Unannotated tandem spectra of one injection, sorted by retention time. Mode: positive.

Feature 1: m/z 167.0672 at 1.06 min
84.9609 -- 12
102.9702 -- 5
107.0512 -- 5
120.0820 -- 100
120.9782 -- 7
121.0824 -- 10
124.0827 -- 6
131.0469 -- 7
143.9955 -- 19
149.0604 -- 12

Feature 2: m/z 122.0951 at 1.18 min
121.0059 -- 4
121.0612 -- 11
121.0861 -- 4
122.0168 -- 4
122.0720 -- 10
122.0973 -- 100

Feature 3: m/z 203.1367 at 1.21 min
86.0965 -- 26
100.0726 -- 4
132.1014 -- 80
156.1389 -- 100
157.1345 -- 39
168.0417 -- 6
175.1226 -- 5
185.1309 -- 7
196.2031 -- 5
203.1373 -- 74

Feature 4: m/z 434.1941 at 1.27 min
127.0848 -- 4
169.0994 -- 5
201.0665 -- 7
219.1390 -- 4
235.0570 -- 4
240.1715 -- 5
257.1931 -- 9
392.1756 -- 10
417.1612 -- 5
434.1880 -- 100

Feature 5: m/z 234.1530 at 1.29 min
86.0975 -- 42
111.9921 -- 14
132.1033 -- 100
163.0098 -- 14
169.1326 -- 20
182.0319 -- 15
187.1448 -- 68
210.9640 -- 15
215.1364 -- 34
234.1527 -- 25

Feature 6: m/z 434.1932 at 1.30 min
169.0953 -- 10
173.1510 -- 4
183.1133 -- 7
201.0712 -- 5
230.1353 -- 4
276.7599 -- 3
306.1307 -- 3
325.1610 -- 3
416.1750 -- 4
434.1893 -- 100

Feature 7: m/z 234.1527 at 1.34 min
86.0977 -- 44
119.0770 -- 22
132.1024 -- 100
138.0314 -- 29
172.0945 -- 17
173.0649 -- 16
187.1412 -- 89
188.1277 -- 23
215.1425 -- 37
234.1515 -- 35

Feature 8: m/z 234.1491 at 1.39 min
83.0525 -- 27
86.0979 -- 52
126.0898 -- 21
132.1027 -- 96
142.1224 -- 25
167.1270 -- 26
170.1346 -- 23
187.1432 -- 100
215.1392 -- 57
218.0004 -- 21

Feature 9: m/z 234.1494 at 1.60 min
84.0459 -- 26
86.0964 -- 41
88.0227 -- 33
132.1000 -- 100
145.0519 -- 27
149.9391 -- 31
187.1425 -- 33
215.1378 -- 55
218.0485 -- 37
231.0889 -- 28

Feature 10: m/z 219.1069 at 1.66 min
86.1008 -- 23
90.0541 -- 100
130.0540 -- 28
137.9200 -- 21
184.0923 -- 20
195.9467 -- 26
202.1107 -- 59
207.1057 -- 35
217.1066 -- 41
219.1091 -- 21

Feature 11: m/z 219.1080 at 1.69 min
129.0692 -- 33
130.0550 -- 44
141.0566 -- 32
149.0113 -- 32
150.0573 -- 26
185.0990 -- 36
191.0233 -- 44
209.0037 -- 29
217.1023 -- 100
219.1051 -- 33

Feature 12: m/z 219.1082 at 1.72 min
84.9587 -- 35
136.0732 -- 31
136.9356 -- 36
143.9982 -- 27
148.9542 -- 33
155.0845 -- 62
175.0639 -- 35
184.0758 -- 35
217.1018 -- 100

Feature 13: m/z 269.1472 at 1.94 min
85.0677 -- 7
169.0965 -- 25
170.1057 -- 7
170.9892 -- 8
206.1202 -- 7
225.1103 -- 7
251.0990 -- 6
259.2716 -- 8
267.1255 -- 6
269.1509 -- 100

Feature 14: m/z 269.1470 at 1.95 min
101.0615 -- 7
110.0710 -- 9
137.0796 -- 7
169.0975 -- 16
179.1642 -- 7
219.1361 -- 8
240.0916 -- 8
258.0881 -- 10
263.2703 -- 8
269.1454 -- 100

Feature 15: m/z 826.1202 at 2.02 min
146.0570 -- 6
188.0688 -- 27
205.0963 -- 32
206.0997 -- 6
289.9382 -- 9
393.9636 -- 5
540.0021 -- 7
558.0225 -- 5
622.0291 -- 100
623.0239 -- 22

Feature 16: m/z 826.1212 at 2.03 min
188.0694 -- 22
205.0975 -- 31
206.0984 -- 7
208.9675 -- 3
455.9812 -- 4
477.9914 -- 5
540.0013 -- 6
622.0276 -- 100
622.5599 -- 3
623.0372 -- 15

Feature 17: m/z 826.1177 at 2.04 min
188.0703 -- 23
189.0719 -- 3
205.0939 -- 25
311.9479 -- 5
351.9593 -- 3
540.0107 -- 5
621.9541 -- 4
622.0301 -- 100
623.0315 -- 19
624.0724 -- 4

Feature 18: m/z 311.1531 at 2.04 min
121.0839 -- 9
122.0658 -- 8
123.0805 -- 7
149.0582 -- 9
167.0719 -- 8
204.1132 -- 8
237.0230 -- 7
246.0822 -- 9
248.0038 -- 9
311.1515 -- 100

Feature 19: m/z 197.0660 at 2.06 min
97.0775 -- 7
107.0484 -- 10
119.0659 -- 8
120.0815 -- 18
121.0861 -- 10
136.0747 -- 14
140.0465 -- 33
174.9705 -- 10
179.0331 -- 8
197.0678 -- 100

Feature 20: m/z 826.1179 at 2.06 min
188.0723 -- 14
189.0708 -- 4
205.0974 -- 28
289.9430 -- 4
393.9669 -- 5
477.9888 -- 4
540.0029 -- 11
622.0274 -- 100
622.1413 -- 4
623.0345 -- 14

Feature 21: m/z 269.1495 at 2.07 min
113.0581 -- 16
124.0790 -- 10
169.0981 -- 15
172.0280 -- 12
195.0012 -- 12
214.1151 -- 12
235.1198 -- 19
237.9059 -- 15
259.1437 -- 11
269.1482 -- 100

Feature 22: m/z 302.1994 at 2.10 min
86.0982 -- 22
102.0913 -- 64
123.1175 -- 22
159.1136 -- 100
185.1625 -- 31
187.1059 -- 57
203.1420 -- 24
213.1595 -- 29
214.1605 -- 16
285.1817 -- 17

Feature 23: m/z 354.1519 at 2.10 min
130.0354 -- 26
136.0768 -- 13
138.0843 -- 11
147.0579 -- 47
166.0867 -- 11
216.9789 -- 11
224.0899 -- 100
225.0816 -- 11
245.0762 -- 14
354.1495 -- 41

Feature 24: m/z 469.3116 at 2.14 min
86.0968 -- 8
186.1633 -- 4
223.0723 -- 7
229.1562 -- 11
231.1711 -- 100
232.1761 -- 12
233.1598 -- 6
347.2194 -- 4
357.2188 -- 5
388.9917 -- 5

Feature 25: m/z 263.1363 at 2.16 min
86.0968 -- 4
261.1302 -- 100
263.1345 -- 32

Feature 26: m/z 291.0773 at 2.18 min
143.1187 -- 10
159.0764 -- 10
171.1134 -- 9
177.0470 -- 11
217.0978 -- 12
231.0868 -- 11
260.1454 -- 9
289.0873 -- 100
289.1494 -- 13
291.0786 -- 46

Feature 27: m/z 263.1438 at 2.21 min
86.0971 -- 100
87.0416 -- 9
120.0772 -- 11
122.0669 -- 9
150.0592 -- 19
159.0979 -- 9
174.1134 -- 17
212.0932 -- 9
245.0920 -- 16
261.1298 -- 48

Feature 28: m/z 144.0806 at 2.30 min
85.0416 -- 6
116.0428 -- 11
122.0212 -- 6
135.9890 -- 7
144.0822 -- 100

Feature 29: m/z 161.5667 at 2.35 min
113.0355 -- 13
126.0450 -- 40
134.0607 -- 23
135.0511 -- 29
137.0112 -- 11
139.0509 -- 65
144.0491 -- 18
145.0152 -- 17
147.0600 -- 10
148.0568 -- 100

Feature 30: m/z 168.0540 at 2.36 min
84.9595 -- 8
91.0223 -- 3
102.9717 -- 4
116.9600 -- 3
126.0472 -- 16
139.0518 -- 26
148.0563 -- 9
155.0472 -- 11
163.0263 -- 6
168.0547 -- 100

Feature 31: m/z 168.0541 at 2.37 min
84.9629 -- 8
125.9859 -- 4
126.0447 -- 10
133.0355 -- 3
135.0502 -- 4
139.0173 -- 5
139.0525 -- 18
147.0353 -- 3
148.0536 -- 8
168.0535 -- 100

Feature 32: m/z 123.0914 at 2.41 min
81.0720 -- 6
100.9388 -- 5
105.1032 -- 5
123.0928 -- 100

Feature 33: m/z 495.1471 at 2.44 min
86.1003 -- 5
133.0880 -- 5
183.2149 -- 5
260.1222 -- 5
283.0806 -- 3
375.1965 -- 3
448.2301 -- 3
473.1726 -- 3
492.2413 -- 4
495.1472 -- 100

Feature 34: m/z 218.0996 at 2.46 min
84.9577 -- 18
122.0394 -- 51
153.0201 -- 32
161.0643 -- 100
162.0534 -- 23
170.0693 -- 73
179.0601 -- 20
189.0431 -- 30
199.1846 -- 19
207.0544 -- 59

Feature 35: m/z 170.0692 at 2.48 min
101.0223 -- 58
123.0673 -- 63
152.1114 -- 100
153.9789 -- 77
170.0686 -- 98

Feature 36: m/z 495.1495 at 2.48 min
136.0765 -- 13
146.1633 -- 7
156.0845 -- 7
213.1255 -- 7
260.1229 -- 17
327.0040 -- 8
331.1621 -- 8
375.2020 -- 22
492.2981 -- 7
495.1486 -- 100

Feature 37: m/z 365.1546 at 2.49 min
156.1352 -- 3
319.1393 -- 3
363.1615 -- 100
365.1577 -- 56

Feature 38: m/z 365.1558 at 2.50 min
305.1509 -- 3
363.1622 -- 77
365.1564 -- 100

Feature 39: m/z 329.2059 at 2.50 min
89.0604 -- 82
90.0639 -- 7
133.0856 -- 100
134.0898 -- 9
177.1114 -- 37
178.1148 -- 5
221.1381 -- 9
239.1481 -- 8
283.1750 -- 8
327.2003 -- 90

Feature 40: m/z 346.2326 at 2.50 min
89.0606 -- 41
133.0858 -- 39
134.0892 -- 4
177.1115 -- 17
183.0769 -- 4
283.1731 -- 4
327.2006 -- 100
328.2034 -- 25
329.2042 -- 5
344.2273 -- 5

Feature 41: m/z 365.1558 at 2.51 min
305.1559 -- 8
363.1615 -- 100
365.1577 -- 31

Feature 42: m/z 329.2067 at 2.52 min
89.0605 -- 94
90.0638 -- 8
133.0859 -- 100
134.0893 -- 9
177.1110 -- 43
178.1140 -- 4
221.1392 -- 11
239.1482 -- 5
283.1751 -- 6
327.2003 -- 92

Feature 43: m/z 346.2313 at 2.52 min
89.0607 -- 42
133.0854 -- 42
134.0892 -- 4
177.1112 -- 18
221.1369 -- 5
283.1763 -- 4
327.2007 -- 100
328.2036 -- 28
329.2032 -- 4
344.2277 -- 7

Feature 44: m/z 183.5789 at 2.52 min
100.9916 -- 13
126.0458 -- 18
139.0515 -- 36
141.9645 -- 9
145.0153 -- 21
148.0578 -- 19
159.9656 -- 10
161.0645 -- 100
163.0282 -- 20
181.0386 -- 13

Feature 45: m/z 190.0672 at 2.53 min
115.9352 -- 4
129.0157 -- 4
139.0522 -- 11
148.0556 -- 10
158.0647 -- 4
161.0651 -- 36
163.0291 -- 6
165.1175 -- 3
168.0532 -- 11
190.0669 -- 100

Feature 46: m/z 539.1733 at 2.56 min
159.0711 -- 3
239.0815 -- 3
310.1674 -- 5
386.0872 -- 3
419.2276 -- 17
437.2454 -- 3
439.2328 -- 5
526.2535 -- 3
537.2688 -- 3
539.1765 -- 100

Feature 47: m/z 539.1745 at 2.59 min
139.0399 -- 4
199.1789 -- 4
246.0985 -- 5
283.1124 -- 4
419.2245 -- 15
425.2249 -- 5
523.2509 -- 4
537.2225 -- 4
537.3071 -- 4
539.1747 -- 100

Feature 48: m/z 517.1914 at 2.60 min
86.0984 -- 14
115.0778 -- 11
153.0627 -- 9
156.1342 -- 9
347.1588 -- 9
437.2371 -- 100
438.2376 -- 28
471.2599 -- 14
515.2334 -- 9
515.3181 -- 21

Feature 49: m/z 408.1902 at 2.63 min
86.0982 -- 7
196.1354 -- 7
212.1272 -- 19
275.1090 -- 6
319.1276 -- 7
363.1588 -- 8
371.2168 -- 23
372.2205 -- 8
373.2319 -- 7
408.1891 -- 100

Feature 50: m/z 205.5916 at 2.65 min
126.0451 -- 16
139.0502 -- 13
145.0169 -- 12
148.0570 -- 14
152.0539 -- 7
161.0642 -- 96
163.0270 -- 19
181.0375 -- 11
183.0780 -- 100
189.0455 -- 14

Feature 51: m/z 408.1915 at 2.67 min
349.1821 -- 51
350.1840 -- 7
408.1914 -- 100

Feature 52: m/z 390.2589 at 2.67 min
89.0604 -- 31
133.0857 -- 32
177.1119 -- 18
221.1378 -- 3
283.1755 -- 3
327.2013 -- 3
371.2265 -- 100
372.2302 -- 20
373.2327 -- 5
388.2536 -- 16

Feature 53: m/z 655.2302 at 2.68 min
89.0611 -- 21
103.0381 -- 10
103.0751 -- 10
133.0819 -- 8
156.0112 -- 41
271.0299 -- 48
273.0267 -- 11
385.1589 -- 9
385.2082 -- 100
386.2140 -- 9

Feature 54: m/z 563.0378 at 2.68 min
271.0298 -- 6
293.0128 -- 100
293.0984 -- 9
294.0176 -- 22
294.9779 -- 3
295.0081 -- 18
311.0225 -- 3
481.2622 -- 51
482.2676 -- 13
561.2603 -- 3

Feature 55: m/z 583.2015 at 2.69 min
156.0090 -- 4
175.0843 -- 4
215.1380 -- 5
260.0941 -- 4
271.0291 -- 8
311.1479 -- 7
463.2489 -- 14
464.2541 -- 7
558.0125 -- 5
583.2010 -- 100

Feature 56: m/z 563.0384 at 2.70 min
271.0329 -- 5
293.0120 -- 100
293.0930 -- 4
294.0136 -- 15
295.0107 -- 8
311.0236 -- 10
481.2599 -- 31
482.2682 -- 6

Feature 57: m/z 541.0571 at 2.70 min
116.0271 -- 3
156.0111 -- 48
157.0124 -- 4
271.0316 -- 100
272.0317 -- 11
273.0283 -- 8
459.2733 -- 4

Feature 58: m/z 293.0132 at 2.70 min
84.0818 -- 13
129.1024 -- 16
202.1040 -- 13
229.1308 -- 14
247.1600 -- 11
253.1071 -- 11
284.6925 -- 12
286.1302 -- 11
291.1655 -- 15
293.0103 -- 100

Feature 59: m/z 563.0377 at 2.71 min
135.0199 -- 4
185.1704 -- 4
271.0337 -- 4
293.0136 -- 100
294.0157 -- 13
295.0082 -- 4
311.0242 -- 6
481.2638 -- 17
482.2701 -- 4
549.2562 -- 8

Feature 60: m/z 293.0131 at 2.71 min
90.0648 -- 8
136.0733 -- 11
171.1432 -- 6
172.0806 -- 6
193.1417 -- 7
234.1249 -- 6
234.1916 -- 7
243.0029 -- 6
268.1381 -- 6
293.0124 -- 100

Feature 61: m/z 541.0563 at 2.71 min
156.0110 -- 35
157.0130 -- 7
271.0309 -- 100
272.0335 -- 13
273.0277 -- 10
538.2952 -- 3

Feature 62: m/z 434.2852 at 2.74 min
89.0606 -- 36
133.0858 -- 41
177.1113 -- 20
221.1379 -- 6
327.1992 -- 4
371.2272 -- 3
415.2532 -- 100
416.2574 -- 22
417.2567 -- 5
432.2799 -- 32

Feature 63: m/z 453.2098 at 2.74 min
407.1906 -- 3
451.2160 -- 85
453.2092 -- 100

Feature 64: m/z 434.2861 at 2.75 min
89.0605 -- 28
133.0855 -- 35
177.1114 -- 20
221.1373 -- 7
227.1034 -- 6
327.1995 -- 4
415.2531 -- 100
416.2563 -- 23
417.2581 -- 5
432.2802 -- 32

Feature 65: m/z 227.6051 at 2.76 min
139.0519 -- 14
145.0154 -- 22
148.0572 -- 13
161.0645 -- 38
163.0280 -- 20
183.0780 -- 53
189.0426 -- 25
205.0916 -- 100
207.0525 -- 47
209.1162 -- 16

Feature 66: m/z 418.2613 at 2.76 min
89.0604 -- 100
90.0642 -- 20
133.0855 -- 89
134.0889 -- 32
177.1115 -- 43
178.1152 -- 21
221.1369 -- 8
372.2301 -- 9
415.2538 -- 12
416.2564 -- 89

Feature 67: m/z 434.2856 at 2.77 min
89.0604 -- 34
133.0857 -- 40
134.0890 -- 3
177.1114 -- 20
221.1366 -- 6
371.2261 -- 3
415.2533 -- 100
416.2562 -- 22
417.2584 -- 5
432.2800 -- 33

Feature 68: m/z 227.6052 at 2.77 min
139.0515 -- 9
145.0163 -- 18
149.0985 -- 9
161.0642 -- 26
163.0247 -- 18
181.0393 -- 10
183.0798 -- 37
189.0418 -- 18
205.0914 -- 100
207.0526 -- 21

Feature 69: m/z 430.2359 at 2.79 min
87.0446 -- 4
89.0605 -- 44
103.0393 -- 14
133.0853 -- 43
177.1112 -- 20
221.1389 -- 6
327.2018 -- 4
371.2265 -- 4
415.2535 -- 100
416.2549 -- 12

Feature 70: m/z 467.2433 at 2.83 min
86.0971 -- 7
136.0762 -- 9
201.0852 -- 6
205.0918 -- 6
340.1425 -- 6
368.1258 -- 6
389.4772 -- 7
465.1932 -- 57
465.2863 -- 7
467.2460 -- 100

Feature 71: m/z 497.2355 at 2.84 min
495.2412 -- 72
497.2354 -- 100

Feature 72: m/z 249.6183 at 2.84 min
145.0161 -- 25
161.0637 -- 39
163.0265 -- 40
183.0764 -- 33
189.0433 -- 43
196.0858 -- 20
205.0917 -- 43
207.0518 -- 57
227.1040 -- 100
233.0686 -- 26

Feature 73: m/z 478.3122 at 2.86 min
89.0605 -- 42
133.0856 -- 46
177.1117 -- 25
221.1376 -- 7
249.1166 -- 5
265.1636 -- 4
459.2797 -- 100
460.2837 -- 23
461.2847 -- 5
476.3065 -- 53

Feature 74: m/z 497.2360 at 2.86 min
437.2360 -- 7
495.2402 -- 100
497.2360 -- 37

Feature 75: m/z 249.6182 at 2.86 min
139.0517 -- 26
145.0159 -- 17
161.0642 -- 38
163.0280 -- 30
181.0370 -- 18
183.0764 -- 37
205.0910 -- 54
207.0523 -- 47
227.1035 -- 100
233.0683 -- 33

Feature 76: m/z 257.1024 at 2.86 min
147.0410 -- 16
152.0526 -- 14
161.0676 -- 21
174.0693 -- 19
178.9997 -- 15
182.0589 -- 14
196.0860 -- 23
205.0903 -- 21
235.0861 -- 17
257.1021 -- 100

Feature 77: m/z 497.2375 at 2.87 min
437.2360 -- 9
495.2411 -- 100
497.2388 -- 12

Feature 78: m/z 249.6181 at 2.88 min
145.0180 -- 13
152.0588 -- 15
161.0630 -- 29
163.0260 -- 56
183.0773 -- 14
185.1108 -- 13
189.0391 -- 15
205.0903 -- 19
207.0539 -- 46
227.1036 -- 100

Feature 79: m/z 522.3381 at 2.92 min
89.0606 -- 32
133.0855 -- 38
177.1111 -- 20
221.1374 -- 7
265.1635 -- 4
503.3060 -- 100
504.3098 -- 22
505.3124 -- 5
520.3330 -- 91
522.3369 -- 5

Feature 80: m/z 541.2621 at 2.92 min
393.2191 -- 1
539.2672 -- 39
541.2614 -- 100

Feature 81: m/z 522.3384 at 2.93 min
89.0605 -- 33
133.0858 -- 36
177.1117 -- 20
221.1376 -- 8
265.1641 -- 5
503.3063 -- 100
504.3097 -- 23
505.3122 -- 5
520.3324 -- 94
522.3388 -- 5

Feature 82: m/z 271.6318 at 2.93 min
145.0178 -- 17
161.0652 -- 22
163.0266 -- 27
183.0779 -- 24
205.0909 -- 19
207.0530 -- 41
227.1025 -- 37
233.0687 -- 26
249.1168 -- 100
251.0794 -- 32

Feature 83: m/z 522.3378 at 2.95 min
89.0605 -- 31
133.0857 -- 37
177.1116 -- 21
221.1370 -- 7
265.1635 -- 4
503.3062 -- 100
504.3090 -- 24
505.3113 -- 5
520.3328 -- 94
522.3381 -- 5

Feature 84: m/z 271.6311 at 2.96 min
161.0611 -- 15
183.0800 -- 26
189.0423 -- 23
196.0875 -- 37
205.0905 -- 21
225.0649 -- 26
233.0720 -- 14
249.1170 -- 100
251.0836 -- 25
259.0788 -- 17

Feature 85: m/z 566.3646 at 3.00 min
89.0605 -- 25
133.0858 -- 27
177.1114 -- 14
221.1372 -- 5
547.3328 -- 68
548.3354 -- 17
549.3397 -- 4
564.3593 -- 100
566.3653 -- 7

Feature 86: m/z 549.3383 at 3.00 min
87.0448 -- 8
89.0605 -- 73
133.0857 -- 94
177.1116 -- 54
221.1373 -- 18
265.1640 -- 9
309.1906 -- 7
503.3068 -- 6
547.3328 -- 100
549.3367 -- 6

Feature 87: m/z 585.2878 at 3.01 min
437.2341 -- 2
583.2930 -- 42
585.2878 -- 100

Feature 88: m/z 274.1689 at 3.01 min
80.0558 -- 44
89.0612 -- 100
102.0675 -- 22
124.0813 -- 36
133.0856 -- 80
134.0872 -- 8
155.0999 -- 20
177.1134 -- 34
199.1236 -- 10
221.1386 -- 8

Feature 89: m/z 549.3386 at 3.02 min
89.0605 -- 56
133.0857 -- 83
134.0895 -- 6
177.1115 -- 52
221.1374 -- 18
265.1637 -- 10
309.1898 -- 7
503.3049 -- 6
547.3330 -- 100
549.3372 -- 6

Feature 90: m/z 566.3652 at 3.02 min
89.0606 -- 32
133.0859 -- 34
177.1120 -- 15
221.1372 -- 4
265.1635 -- 3
547.3323 -- 65
548.3356 -- 17
549.3370 -- 3
564.3589 -- 100
566.3646 -- 6

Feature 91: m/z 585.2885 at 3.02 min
525.2861 -- 6
583.2932 -- 100
585.2908 -- 52

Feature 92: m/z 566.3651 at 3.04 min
89.0604 -- 30
133.0859 -- 30
177.1116 -- 14
221.1371 -- 4
547.3323 -- 65
548.3357 -- 15
549.3395 -- 5
564.3593 -- 100
566.3649 -- 6

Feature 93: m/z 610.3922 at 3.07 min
87.0450 -- 3
89.0605 -- 29
133.0859 -- 32
177.1115 -- 13
221.1381 -- 3
591.3586 -- 45
592.3627 -- 12
608.3853 -- 100
610.3921 -- 6

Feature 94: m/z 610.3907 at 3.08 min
89.0604 -- 20
133.0857 -- 24
177.1112 -- 11
221.1375 -- 3
591.3593 -- 47
592.3622 -- 13
593.3651 -- 3
608.3857 -- 100
610.3907 -- 7

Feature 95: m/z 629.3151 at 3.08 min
316.1592 -- 2
627.3200 -- 41
629.3156 -- 100

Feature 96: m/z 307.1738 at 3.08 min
89.0606 -- 100
131.0664 -- 11
133.0856 -- 49
144.0776 -- 24
166.0912 -- 45
177.1124 -- 22
188.1023 -- 19
191.0766 -- 8
261.1125 -- 9
307.1725 -- 23

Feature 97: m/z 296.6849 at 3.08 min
80.0560 -- 17
87.0450 -- 6
89.0607 -- 100
102.0683 -- 36
111.0742 -- 8
124.0802 -- 30
133.0855 -- 80
142.0938 -- 6
155.0984 -- 24
177.1120 -- 41

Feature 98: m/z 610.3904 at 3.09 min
87.0450 -- 3
89.0605 -- 24
133.0859 -- 28
177.1117 -- 12
221.1374 -- 3
591.3590 -- 47
592.3626 -- 13
593.3641 -- 3
608.3854 -- 100
610.3900 -- 6

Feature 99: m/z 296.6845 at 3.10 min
80.0571 -- 15
89.0604 -- 100
102.0688 -- 12
124.0814 -- 12
133.0852 -- 93
146.0926 -- 6
155.0992 -- 13
164.1055 -- 6
177.1109 -- 32
295.1792 -- 6

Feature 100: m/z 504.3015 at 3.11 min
89.0610 -- 47
133.0851 -- 51
205.1030 -- 13
459.2776 -- 34
460.2896 -- 16
487.2781 -- 84
488.2708 -- 19
493.2550 -- 14
493.7560 -- 12
504.3034 -- 100

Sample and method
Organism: Homo sapiens
MS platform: maXis impact HD
Preparation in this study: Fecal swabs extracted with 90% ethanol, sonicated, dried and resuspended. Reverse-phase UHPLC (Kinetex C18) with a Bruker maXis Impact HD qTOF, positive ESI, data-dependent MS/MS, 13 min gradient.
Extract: 90% ethanol-water
Material: stool (fecal swab)
Method: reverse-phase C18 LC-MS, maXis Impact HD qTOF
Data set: American Gut Phase 1 - Metabolomics
